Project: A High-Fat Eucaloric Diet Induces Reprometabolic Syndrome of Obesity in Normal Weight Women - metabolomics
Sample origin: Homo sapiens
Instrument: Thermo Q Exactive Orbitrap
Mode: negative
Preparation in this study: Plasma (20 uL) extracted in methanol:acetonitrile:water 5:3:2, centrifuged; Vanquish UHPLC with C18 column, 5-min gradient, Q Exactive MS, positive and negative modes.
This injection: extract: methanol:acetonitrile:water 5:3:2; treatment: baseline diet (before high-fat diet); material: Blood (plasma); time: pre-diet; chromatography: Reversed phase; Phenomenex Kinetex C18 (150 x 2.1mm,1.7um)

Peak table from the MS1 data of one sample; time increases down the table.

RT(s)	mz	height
24	155.007	1.1e4
24	147.040	1.1e4
24	116.923	5.0e4
24	116.933	2.2e4
26	116.932	5.1e4
26	83.026	1.3e4
26	116.934	1.1e4
26	216.888	1.1e4
26	161.099	1.1e4
27	131.035	1.1e4
28	145.051	1.4e4
28	369.983	2.7e5
28	368.985	1.5e5
28	365.988	6.3e4
28	692.017	3.6e5
28	694.014	3.2e5
28	259.014	3.2e5
28	123.543	2.5e5
28	161.960	1.5e5
28	230.982	1.4e5
28	522.008	1.2e5
28	87.001	1.1e5
28	317.991	1.1e5
28	420.010	1.0e5
28	523.007	8.9e4
28	243.990	8.5e4
28	230.958	3.7e4
29	510.524	1.4e5
29	686.028	1.2e5
29	255.018	1.1e5
29	687.027	2.9e5
29	677.541	2.7e5
29	336.519	1.1e5
29	339.014	3.8e5
29	354.994	3.2e5
29	678.540	2.6e5
29	659.570	2.0e5
29	670.054	1.9e5
29	361.020	1.8e5
29	217.003	1.6e5
29	290.005	1.6e5
29	86.751	1.4e5
29	316.993	1.2e5
29	842.558	1.1e5
29	262.009	9.9e4
29	292.001	9.2e4
29	231.979	8.0e4
30	299.020	4.0e5
30	211.987	3.5e5
30	271.025	3.4e5
30	283.025	3.0e5
30	327.015	2.8e5
30	298.012	2.3e5
30	212.959	2.3e5
30	186.979	2.3e5
30	345.026	2.2e5
30	256.001	2.2e5
30	169.977	2.1e5
30	257.008	2.0e5
30	269.009	1.9e5
30	163.003	1.9e5
30	214.025	1.8e5
30	328.023	1.7e5
30	82.258	1.7e5
30	188.075	1.3e5
30	375.036	1.2e5
30	112.039	1.2e5
30	355.007	1.2e5
30	971.131	1.1e5
30	197.000	1.1e5
30	175.503	1.0e5
30	649.047	8.0e4
30	84.008	3.5e5
30	97.967	1.3e5
30	259.003	8.5e4
30	330.095	3.4e5
30	641.091	3.4e5
30	356.993	2.8e5
30	391.009	2.5e5
30	352.015	2.5e5
30	444.971	2.3e5
30	229.984	2.2e5
30	254.994	1.9e5
30	169.061	1.8e5
30	969.131	1.6e5
30	87.031	1.6e5
30	129.066	1.4e5
30	115.063	1.3e5
30	323.001	8.5e4
31	231.062	3.5e5
31	951.159	2.4e5
31	913.212	2.3e5
31	353.996	2.2e5
31	305.063	2.2e5
31	171.077	2.0e5
31	140.002	1.8e5
31	144.029	1.6e5
31	228.075	1.6e5
31	229.047	1.6e5
31	177.992	1.4e5
